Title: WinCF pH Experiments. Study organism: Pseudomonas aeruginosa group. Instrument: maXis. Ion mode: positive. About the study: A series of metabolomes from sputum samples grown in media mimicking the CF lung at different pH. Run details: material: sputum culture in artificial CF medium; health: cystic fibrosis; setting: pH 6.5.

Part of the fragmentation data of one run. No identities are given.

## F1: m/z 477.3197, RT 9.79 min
- 88.078:6
- 97.061:7
- 105.068:6
- 125.059:10
- 135.042:6
- 153.053:40
- 171.064:17
- 253.066:10
- 311.297:6
- 365.195:26
- 417.303:13
- 418.307:7
- 475.372:11
- 477.320:100

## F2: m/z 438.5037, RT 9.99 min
- 88.876:6
- 99.074:6
- 101.073:6
- 105.073:6
- 123.117:8
- 124.097:7
- 127.089:6
- 137.133:6
- 169.093:6
- 184.070:6
- 189.161:7
- 214.253:6
- 270.315:6
- 438.504:100

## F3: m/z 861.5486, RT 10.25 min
- 149.056:23
- 184.072:56
- 415.174:100
- 415.223:24
- 416.177:39
- 433.185:21
- 471.236:46
- 472.240:24
- 527.303:64
- 528.305:26
- 563.226:40
- 581.231:38
- 619.285:31
- 637.310:39

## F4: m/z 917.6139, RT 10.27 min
- 415.178:77
- 471.237:71
- 472.241:28
- 527.299:100
- 528.306:33
- 581.242:67
- 582.238:34
- 637.303:44
- 638.303:35
- 675.353:23
- 693.362:48
- 694.359:28
- 731.410:44
- 750.430:24

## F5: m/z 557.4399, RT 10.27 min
- 119.084:9
- 120.086:10
- 149.083:9
- 161.097:9
- 209.908:9
- 232.148:9
- 257.294:10
- 282.312:10
- 317.778:9
- 412.717:9
- 445.417:9
- 493.382:9
- 554.550:11
- 557.439:100

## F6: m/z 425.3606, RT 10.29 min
- 81.068:12
- 86.093:10
- 95.097:12
- 121.066:9
- 123.078:19
- 145.086:11
- 165.161:10
- 174.057:10
- 177.164:9
- 189.006:10
- 321.232:11
- 324.330:12
- 367.343:10
- 425.361:100

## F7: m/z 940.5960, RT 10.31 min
- 268.275:5
- 469.250:5
- 472.236:11
- 527.304:5
- 528.304:8
- 529.305:13
- 530.307:7
- 583.255:5
- 584.346:5
- 639.306:10
- 646.379:5
- 694.380:6
- 751.436:6
- 940.597:100

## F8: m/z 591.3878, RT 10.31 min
- 97.072:10
- 186.141:10
- 213.076:26
- 264.265:13
- 264.293:9
- 274.115:9
- 367.132:10
- 391.368:8
- 479.265:12
- 480.266:13
- 533.374:13
- 535.316:9
- 589.437:12
- 591.386:100

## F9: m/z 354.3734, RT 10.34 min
- 81.068:7
- 81.872:7
- 88.072:11
- 107.088:6
- 125.089:6
- 148.081:7
- 184.072:23
- 186.183:6
- 207.069:7
- 228.230:7
- 284.204:6
- 284.296:50
- 295.255:7
- 354.373:100

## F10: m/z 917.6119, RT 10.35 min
- 415.174:74
- 416.174:29
- 471.239:61
- 472.237:24
- 527.300:100
- 528.301:32
- 563.227:20
- 581.239:72
- 619.293:26
- 637.303:36
- 638.305:23
- 675.350:27
- 693.360:33
- 731.412:24

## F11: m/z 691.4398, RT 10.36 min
- 205.087:14
- 233.087:8
- 251.091:33
- 269.102:21
- 270.105:10
- 292.297:7
- 325.164:9
- 519.294:7
- 576.351:7
- 631.420:18
- 632.432:7
- 688.471:18
- 689.477:9
- 691.440:100

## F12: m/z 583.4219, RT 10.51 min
- 151.075:14
- 161.060:16
- 179.068:22
- 189.052:30
- 207.064:23
- 225.075:100
- 226.075:23
- 250.255:18
- 253.276:15
- 264.268:46
- 265.272:17
- 282.283:20
- 283.277:20
- 536.572:16

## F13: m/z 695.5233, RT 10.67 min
- 94.882:10
- 256.134:20
- 258.149:14
- 292.154:14
- 293.137:13
- 302.144:20
- 320.152:100
- 321.155:21
- 338.153:12
- 358.195:11
- 376.214:22
- 394.221:25
- 579.547:11
- 692.493:12

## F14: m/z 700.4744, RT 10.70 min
- 184.071:31
- 185.073:5
- 220.141:5
- 260.163:5
- 302.143:6
- 320.151:8
- 528.326:5
- 588.348:7
- 605.536:4
- 640.457:11
- 641.462:6
- 653.564:4
- 696.629:4
- 700.473:100

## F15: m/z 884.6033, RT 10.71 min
- 115.109:16
- 155.138:16
- 184.070:14
- 214.154:15
- 239.234:15
- 305.982:27
- 306.028:17
- 306.979:15
- 342.135:14
- 409.199:16
- 433.288:14
- 465.185:14
- 882.492:16
- 884.606:100

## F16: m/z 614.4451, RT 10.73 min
- 118.085:18
- 120.089:10
- 123.041:10
- 172.053:11
- 195.099:12
- 255.236:16
- 260.168:11
- 284.269:14
- 311.291:11
- 313.273:13
- 329.969:10
- 390.179:21
- 502.315:24
- 614.437:100

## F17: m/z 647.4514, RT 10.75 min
- 121.106:11
- 165.111:11
- 232.142:10
- 239.234:13
- 252.268:28
- 264.268:100
- 282.282:37
- 423.203:14
- 430.872:11
- 535.333:31
- 645.478:17
- 645.523:11
- 645.596:12
- 647.452:93

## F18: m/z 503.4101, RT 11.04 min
- 88.070:48
- 113.058:50
- 135.106:68
- 138.134:61
- 144.084:49
- 183.141:58
- 227.202:49
- 256.262:88
- 459.352:75
- 500.414:51
- 501.375:88
- 501.425:71
- 501.525:100
- 503.407:94

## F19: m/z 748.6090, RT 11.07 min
- 76.994:7
- 171.061:8
- 184.073:100
- 184.103:7
- 185.074:7
- 193.108:8
- 227.205:7
- 361.277:11
- 392.302:8
- 466.550:9
- 517.378:8
- 604.536:11
- 605.548:29
- 611.536:8

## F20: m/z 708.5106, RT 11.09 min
- 83.082:26
- 104.105:23
- 184.072:82
- 227.200:21
- 495.268:23
- 510.554:23
- 551.331:40
- 594.406:28
- 607.390:89
- 608.392:21
- 663.455:100
- 664.455:36
- 665.463:47
- 706.522:57

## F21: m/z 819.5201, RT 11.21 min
- 86.096:7
- 172.092:7
- 184.072:100
- 185.071:17
- 266.279:8
- 288.221:8
- 323.112:12
- 325.123:8
- 379.162:9
- 759.500:8
- 816.557:20
- 817.565:9
- 817.685:9
- 819.520:42

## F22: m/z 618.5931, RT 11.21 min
- 109.078:22
- 147.116:23
- 149.095:22
- 177.085:33
- 209.156:21
- 292.261:23
- 410.301:21
- 445.383:21
- 477.992:21
- 573.503:22
- 615.476:30
- 616.505:25
- 616.585:23
- 618.596:100

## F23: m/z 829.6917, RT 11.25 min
- 165.113:57
- 166.096:41
- 167.103:14
- 184.073:79
- 184.098:13
- 264.269:100
- 265.271:22
- 384.388:18
- 630.614:36
- 631.622:17
- 648.632:47
- 649.643:22
- 650.630:14
- 810.684:19

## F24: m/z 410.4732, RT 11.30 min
- 87.088:15
- 106.059:15
- 109.103:14
- 116.047:17
- 121.097:14
- 123.116:13
- 133.108:17
- 162.057:15
- 169.106:19
- 237.108:14
- 237.179:13
- 242.288:15
- 264.272:13
- 410.469:100

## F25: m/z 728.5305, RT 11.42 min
- 109.097:7
- 184.073:20
- 193.088:7
- 264.268:9
- 265.270:8
- 279.086:13
- 297.097:13
- 353.156:7
- 409.216:7
- 532.507:8
- 685.434:100
- 686.436:47
- 687.445:11
- 712.566:7

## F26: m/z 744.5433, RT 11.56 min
- 118.086:22
- 133.067:19
- 135.118:19
- 184.073:48
- 223.098:24
- 251.090:100
- 263.236:19
- 269.102:76
- 381.220:21
- 603.534:27
- 605.551:80
- 606.552:55
- 742.527:64
- 744.537:53

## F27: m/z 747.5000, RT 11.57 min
- 184.072:61
- 185.074:18
- 205.085:8
- 251.091:18
- 269.109:11
- 575.352:14
- 603.525:10
- 605.550:43
- 606.550:26
- 687.473:11
- 744.536:15
- 744.632:9
- 745.546:15
- 747.500:100

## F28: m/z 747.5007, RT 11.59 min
- 115.079:7
- 184.073:43
- 251.092:25
- 252.092:10
- 269.101:19
- 605.549:28
- 606.556:13
- 635.364:7
- 667.241:15
- 687.476:9
- 689.508:8
- 744.533:15
- 745.545:21
- 747.501:100

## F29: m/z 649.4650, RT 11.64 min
- 211.058:12
- 213.073:26
- 252.267:16
- 260.127:11
- 264.271:44
- 265.275:12
- 280.264:15
- 282.281:19
- 478.314:13
- 537.339:35
- 589.450:13
- 646.626:13
- 647.447:96
- 649.464:100

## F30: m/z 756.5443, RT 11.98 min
- 86.095:5
- 98.982:3
- 124.999:4
- 146.981:4
- 184.073:100
- 185.075:4
- 225.074:6
- 243.086:5
- 261.160:3
- 320.151:8
- 688.637:3
- 696.528:4
- 697.499:4
- 756.538:32
